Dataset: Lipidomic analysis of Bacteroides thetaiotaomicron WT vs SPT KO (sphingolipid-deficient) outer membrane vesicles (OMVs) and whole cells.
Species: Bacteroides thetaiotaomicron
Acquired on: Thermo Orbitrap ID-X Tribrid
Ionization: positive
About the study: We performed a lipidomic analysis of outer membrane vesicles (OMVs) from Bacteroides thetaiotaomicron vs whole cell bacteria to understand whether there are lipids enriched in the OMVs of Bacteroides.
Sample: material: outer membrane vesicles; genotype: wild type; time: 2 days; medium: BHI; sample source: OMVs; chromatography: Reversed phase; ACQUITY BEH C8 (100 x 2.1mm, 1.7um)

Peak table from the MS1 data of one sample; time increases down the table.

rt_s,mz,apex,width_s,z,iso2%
767,860.610,1.0e5,65,-,-
767,640.814,5.3e4,31,-,-
767,938.713,5.9e4,10,-,-
767,676.789,5.5e4,6,-,-
768,730.776,5.8e4,11,-,-
768,709.803,5.6e4,17,-,-
768,943.730,9.2e4,3,1,-
768,511.836,7.4e4,14,-,-
769,510.855,5.5e4,25,-,-
769,532.830,5.1e4,19,-,-
769,232.928,1.1e5,4,-,-
769,699.791,5.2e4,5,-,-
770,756.755,7.1e4,54,-,-
770,628.817,5.3e4,10,-,-
770,918.729,5.5e4,3,-,-
770,617.816,5.1e4,4,-,-
771,696.782,5.9e4,9,-,-
771,587.818,5.6e4,9,-,-
771,263.934,6.3e4,26,-,-
771,761.761,5.5e4,4,-,-
772,566.824,5.9e4,10,-,-
772,680.481,5.1e4,22,-,-
772,937.819,8.1e4,14,1,-
772,980.699,7.0e4,4,-,-
772,933.867,6.0e4,7,-,-
772,460.927,5.1e4,18,-,-
773,908.864,1.6e5,8,-,-
773,619.810,5.1e4,4,-,-
773,544.853,1.5e5,75,-,-
773,920.864,1.2e5,7,1,-
774,913.820,1.9e5,7,1,24
774,925.820,1.4e5,7,1,-
774,332.316,7.2e4,160,-,-
774,946.710,6.9e4,16,-,-
774,634.797,6.0e4,5,-,-
774,641.964,5.5e4,11,-,-
774,909.868,1.1e5,5,-,-
775,232.928,1.2e5,5,-,-
775,604.817,6.3e4,19,-,-
776,568.870,5.0e4,3,-,-
777,1257.958,5.4e4,5,-,-
777,673.783,5.0e4,3,-,-
777,690.789,6.3e4,20,-,-
777,237.164,5.7e4,117,-,-
777,400.938,5.6e4,82,-,-
778,613.817,6.2e4,24,-,-
778,926.727,5.8e4,17,-,-
778,232.928,1.2e5,5,-,-
778,829.749,5.5e4,10,-,-
779,804.768,5.3e4,10,-,-
779,647.811,5.3e4,3,-,-
779,634.797,5.5e4,6,-,-
779,689.769,5.3e4,9,-,-
779,512.416,6.0e4,23,-,-
779,553.824,5.5e4,4,-,-
780,625.811,5.3e4,4,-,-
780,663.770,5.1e4,7,-,-
781,573.828,9.4e4,27,-,-
781,824.742,6.7e4,21,-,-
781,628.818,5.1e4,6,-,-
781,1310.006,5.0e4,12,-,-
781,662.987,2.3e5,18,2,-
781,232.928,1.4e5,3,-,-
781,680.828,5.2e4,23,-,-
781,1245.975,5.2e4,4,-,-
781,886.713,5.1e4,4,-,-
781,566.824,5.9e4,3,-,-
782,600.818,7.4e4,8,-,-
782,770.772,6.0e4,16,-,-
782,611.812,5.2e4,9,-,-
782,1289.026,8.0e4,16,-,-
782,682.462,7.7e4,16,-,-
782,802.787,5.5e4,7,-,-
782,672.804,5.1e4,6,-,-
782,774.760,5.2e4,4,-,-
783,946.880,7.8e4,5,-,-
783,952.839,7.2e4,5,-,-
783,951.835,6.6e4,9,-,-
783,918.729,6.6e4,17,-,-
783,381.298,6.5e4,55,-,-
784,920.710,6.8e4,7,-,-
784,824.742,6.1e4,5,-,-
784,1287.020,2.5e5,19,1,-
784,638.810,7.5e4,19,-,-
784,932.695,5.9e4,17,-,-
784,745.774,5.3e4,4,-,-
784,375.882,5.3e4,28,-,-
784,564.827,5.2e4,3,-,-
784,449.886,5.0e4,31,-,-
784,1006.700,5.3e4,4,-,-
785,558.868,5.7e4,33,-,-
785,825.744,5.6e4,9,-,-
785,547.827,5.1e4,14,-,-
785,248.966,1.2e5,145,-,-
785,663.990,9.9e4,12,-,-
785,1309.002,6.6e4,21,-,-
785,490.881,5.0e4,5,-,-
786,681.961,1.2e5,11,-,-
786,612.840,9.6e4,58,-,-
786,733.783,7.0e4,5,-,-
786,286.898,5.2e4,12,-,-
786,939.835,1.5e5,7,1,-
786,526.431,8.3e4,47,-,-
787,934.880,1.2e5,7,1,-
787,428.911,6.5e4,36,-,-
787,722.765,5.4e4,16,-,-
787,590.885,5.0e4,5,-,-
787,458.275,6.2e4,52,-,-
788,302.938,3.2e5,152,-,-
788,381.898,6.9e4,78,-,-
788,421.233,5.9e4,28,-,-
788,813.765,5.7e4,3,-,-
788,232.928,1.3e5,7,-,-
788,313.911,7.8e4,94,-,-
788,511.836,6.5e4,12,-,-
788,276.938,5.1e4,5,-,-
788,202.934,1.2e5,162,-,-
788,590.827,1.2e5,80,-,-
788,922.880,1.2e5,6,1,-
788,795.754,6.9e4,12,-,-
788,709.803,5.1e4,9,-,-
789,927.835,1.1e5,7,1,-
789,788.772,8.4e4,26,-,-
789,272.295,7.1e4,107,-,-
789,761.761,6.5e4,7,-,-
789,838.760,5.4e4,5,-,-
789,518.843,6.3e4,23,-,-
789,518.860,5.2e4,3,-,-
789,669.792,5.4e4,6,-,-
790,871.730,5.2e4,4,-,-
791,379.927,5.3e4,16,-,-
791,802.787,5.1e4,5,-,-
791,232.928,1.6e5,4,-,-
791,579.844,5.4e4,40,-,-
792,274.975,1.8e5,109,-,-
792,447.347,6.9e4,122,-,-
792,536.854,1.5e5,183,-,-
792,672.830,5.0e4,4,-,-
793,572.826,5.4e4,5,-,-
793,457.272,1.9e5,165,-,-
793,698.828,6.8e4,7,-,-
793,814.771,5.2e4,6,-,-
794,965.851,7.4e4,9,-,-
794,316.953,8.9e4,69,-,-
794,960.896,5.8e4,14,-,-
795,706.774,5.2e4,6,-,-
795,708.804,5.4e4,9,-,-
795,500.883,1.4e5,85,-,-
795,460.927,6.0e4,23,-,-
796,521.852,7.5e4,4,-,-
796,468.926,7.5e4,56,-,-
796,673.783,6.1e4,9,-,-
796,456.864,1.2e5,223,-,-
796,1208.331,7.6e4,4,-,-
796,640.815,7.0e4,6,-,-
796,926.727,6.7e4,2,-,-
796,832.743,5.5e4,8,-,-
797,232.928,1.7e5,5,-,-
797,443.869,1.2e5,87,-,-
797,648.972,7.1e4,11,2,-
797,906.695,8.9e4,10,-,-
797,480.887,7.9e4,35,-,-
797,254.910,5.2e4,60,-,-
797,733.785,5.0e4,5,-,-
798,504.839,5.5e4,3,-,-
798,682.463,5.5e4,7,-,-
798,522.897,1.4e5,69,-,-
798,948.895,1.2e5,7,1,-
798,505.840,7.5e4,45,-,-
798,268.926,7.4e4,69,-,-
798,375.882,5.6e4,38,-,-
798,441.898,8.6e4,52,-,-
798,550.870,6.5e4,102,-,-
799,290.296,8.4e4,45,-,-
799,344.912,7.9e4,47,-,-
799,634.797,5.4e4,14,-,-
799,525.851,5.3e4,5,-,-
799,953.851,1.2e5,8,1,38
799,566.823,8.3e4,16,-,-
799,669.796,5.8e4,3,-,-
799,750.782,5.2e4,3,-,-
800,232.928,1.7e5,3,-,-
800,565.828,5.9e4,21,-,-
800,1068.670,6.0e4,8,-,-
800,490.881,5.4e4,13,-,-
801,254.910,6.1e4,7,-,-
801,980.699,5.7e4,5,-,-
801,810.785,5.5e4,4,-,-
801,898.755,5.1e4,4,-,-
801,518.843,9.1e4,32,-,-
801,920.711,7.3e4,31,-,-
801,659.806,6.4e4,4,-,-
801,824.741,6.1e4,3,-,-
802,530.837,2.9e5,135,-,-
802,476.865,1.3e5,85,-,-
802,941.851,1.3e5,6,1,-
802,757.757,6.1e4,14,-,-
802,570.458,6.1e4,86,-,-
802,607.826,6.6e4,9,-,-
802,720.784,1.5e5,80,-,-
802,690.789,1.0e5,31,-,-
802,936.896,9.0e4,7,1,-
802,771.774,7.9e4,14,-,-
802,693.773,6.8e4,6,-,-
802,1006.699,5.9e4,5,-,-
803,514.844,8.2e4,15,-,-
803,570.823,9.6e4,33,-,-
803,734.800,9.4e4,49,-,-
803,706.798,5.0e4,3,-,-
803,586.831,9.8e4,7,-,-
803,652.855,7.7e4,47,-,-
803,682.795,6.6e4,14,-,-
803,571.856,6.0e4,25,-,-
803,680.828,5.2e4,21,-,-
804,468.867,2.9e5,227,-,-
804,324.952,2.4e5,117,-,-
804,703.787,1.0e5,23,-,-
804,549.829,9.4e4,32,-,-
804,722.766,7.5e4,25,-,-
804,829.748,7.0e4,8,-,-
804,539.838,5.8e4,6,-,-
804,466.871,8.9e4,52,-,-
804,653.298,5.5e4,7,-,-
805,243.952,7.3e4,69,-,-
805,457.885,6.1e4,68,-,-
805,317.324,3.7e5,246,-,-
805,631.803,1.1e5,35,-,-
805,626.797,6.6e4,11,-,-
805,559.845,6.0e4,7,-,-
805,530.896,6.0e4,55,-,-
805,392.940,1.4e5,71,-,-
805,421.322,1.1e5,212,-,-
805,637.306,1.0e5,68,-,-
805,511.856,9.7e4,85,-,-
805,635.800,8.3e4,39,-,-
805,350.902,6.1e4,63,-,-
805,286.898,5.2e4,5,-,-
806,386.923,2.9e5,91,-,-
806,404.933,8.9e4,33,-,-
806,622.801,8.1e4,37,-,-
806,826.740,7.6e4,18,-,-
806,792.746,7.2e4,9,-,-
806,625.827,6.0e4,45,-,-
806,702.785,6.0e4,49,-,-
806,579.843,5.6e4,7,-,-
806,652.515,5.2e4,8,-,-
806,979.867,5.0e4,8,-,-
806,570.852,3.9e5,54,-,-
806,454.910,2.8e5,87,-,-
806,630.841,1.5e5,45,-,-
806,545.830,1.4e5,28,-,-
806,236.072,8.9e4,13,-,-
806,716.789,7.3e4,10,-,-
806,546.814,6.3e4,4,-,-
806,960.725,5.7e4,6,-,-
806,713.781,5.5e4,6,-,-
806,717.776,5.2e4,6,-,-
806,824.743,5.0e4,9,-,-
807,232.928,2.2e5,8,-,-
807,742.798,7.3e4,34,-,-
807,521.852,7.2e4,8,-,-
807,892.736,5.0e4,3,-,-
807,808.754,1.9e5,43,-,-
807,674.811,8.9e4,20,-,-
807,444.888,8.2e4,40,-,-
807,641.816,7.1e4,37,-,-
807,673.782,6.9e4,22,-,-
807,904.718,6.6e4,8,-,-
807,687.798,6.5e4,20,-,-
807,263.934,5.2e4,9,-,-
807,584.809,2.4e5,150,-,-
807,244.264,1.4e5,87,-,-
807,492.842,1.1e5,28,-,-
807,858.741,1.1e5,26,-,-
807,604.817,8.6e4,32,-,-
807,518.859,6.2e4,11,-,-
807,591.818,6.2e4,4,-,-
807,607.825,6.0e4,5,-,-
807,509.885,5.6e4,43,-,-
807,534.858,5.2e4,13,-,-
808,652.797,2.2e5,155,-,-
808,234.950,2.1e5,127,-,-
808,1425.392,1.7e5,10,-,-
808,1427.390,1.2e5,11,-,-
808,790.753,9.7e4,28,-,-
808,348.869,8.7e4,36,-,-
808,946.709,8.6e4,34,-,-
808,537.395,7.2e4,59,-,-
808,811.761,6.8e4,4,-,-
808,648.972,6.0e4,5,-,-
808,672.830,5.5e4,7,-,-
808,619.304,5.0e4,4,-,-
808,974.683,5.0e4,7,-,-
808,901.734,5.0e4,5,-,-
808,215.921,8.8e4,28,-,-
808,1429.389,6.3e4,8,-,-
808,776.794,5.9e4,28,-,-
809,706.773,8.8e4,16,-,-
809,514.899,7.1e4,70,-,-
809,698.828,6.1e4,12,-,-
809,898.755,5.5e4,5,-,-
809,1426.390,1.6e5,9,-,-
809,229.937,1.1e5,49,-,-
809,310.238,6.9e4,83,-,-
809,574.846,5.3e4,7,-,-
809,576.869,1.5e5,57,-,-
809,638.810,1.1e5,11,-,-
809,1424.391,1.1e5,8,-,-
809,918.729,6.8e4,30,-,-
809,625.811,5.4e4,11,-,-
809,988.698,5.2e4,3,-,-
810,560.830,7.7e4,35,-,-
810,842.748,5.8e4,4,-,-
810,760.799,1.1e5,45,-,-
810,304.285,9.2e4,105,-,-
810,598.825,2.0e5,104,-,-
810,346.908,1.4e5,141,-,-
810,563.815,9.7e4,30,-,-
810,613.817,9.5e4,12,-,-
810,607.800,7.5e4,18,-,-
810,761.761,7.2e4,16,-,-
810,506.858,7.2e4,27,-,-
810,820.747,6.1e4,23,-,-
810,594.801,6.0e4,8,-,-
810,1014.697,5.8e4,7,-,-
811,678.796,3.6e5,48,-,-
811,604.791,2.7e5,41,-,-
811,728.783,1.6e5,45,-,-
811,592.808,1.3e5,22,-,-
811,768.798,1.3e5,28,-,-
811,1428.389,9.6e4,11,-,-
811,250.178,9.4e4,63,-,-
811,481.854,8.8e4,37,-,-
811,514.844,8.2e4,7,-,-
811,619.810,6.8e4,25,-,-
811,419.883,5.7e4,3,-,-
811,686.794,3.6e5,47,-,-
811,782.754,1.9e5,46,-,-
811,844.725,1.5e5,35,-,-
811,293.175,9.6e4,44,-,-
811,967.867,9.2e4,11,1,-
811,873.734,7.9e4,5,-,-
811,621.782,6.2e4,12,-,-
811,719.797,6.0e4,10,-,-
811,644.857,5.8e4,59,-,-
811,814.770,5.2e4,6,-,-
811,809.757,5.1e4,4,-,-
812,628.794,1.1e5,6,-,-
812,434.335,8.3e4,69,-,-
812,412.899,7.6e4,30,-,-
812,516.880,2.1e5,57,-,-
812,398.884,1.1e5,50,-,-
812,200.938,9.3e4,41,-,-
812,699.790,8.2e4,47,-,-
812,460.927,5.9e4,3,-,-
812,484.843,5.2e4,6,-,-
812,632.823,2.2e5,36,-,-
812,692.811,2.2e5,60,-,-
812,584.868,1.6e5,53,-,-
812,878.722,1.2e5,15,-,-
812,864.758,7.8e4,39,-,-
812,803.741,6.1e4,5,-,-
812,702.786,5.7e4,2,-,-
812,458.275,5.0e4,33,-,-
813,606.824,9.1e4,38,-,-
813,218.911,8.6e4,35,-,-
813,648.801,8.6e4,16,-,-
813,478.826,7.8e4,24,-,-
813,745.773,7.0e4,5,-,-
813,758.777,6.2e4,30,-,-
813,421.233,6.2e4,39,-,-
813,1006.698,6.1e4,4,-,-
813,490.881,5.0e4,10,-,-
813,452.870,2.9e5,227,-,-
813,597.809,1.1e5,25,-,-
813,495.870,1.0e5,39,-,-
813,712.790,7.7e4,32,-,-
813,620.824,7.6e4,17,-,-
813,311.940,6.6e4,65,-,-
813,593.838,6.6e4,3,-,-
813,713.781,6.1e4,7,-,-
813,718.276,5.8e4,4,-,-
813,283.908,5.7e4,33,-,-
813,684.282,5.5e4,4,-,-
814,740.766,3.2e5,48,-,-
814,516.822,3.0e5,148,-,-
814,232.928,2.3e5,6,-,-
814,446.911,1.8e5,75,-,-
814,870.724,1.7e5,42,-,-
814,578.792,1.2e5,48,-,-
814,430.872,1.1e5,59,-,-
814,693.773,7.5e4,9,-,-
814,962.911,6.1e4,9,-,-
814,676.790,5.8e4,7,-,-
814,330.896,1.2e5,37,-,-
814,469.329,1.1e5,101,-,-
814,795.754,1.1e5,12,-,-
814,762.780,1.0e5,35,-,-
814,876.741,1.0e5,13,-,-
814,641.794,9.0e4,10,-,-
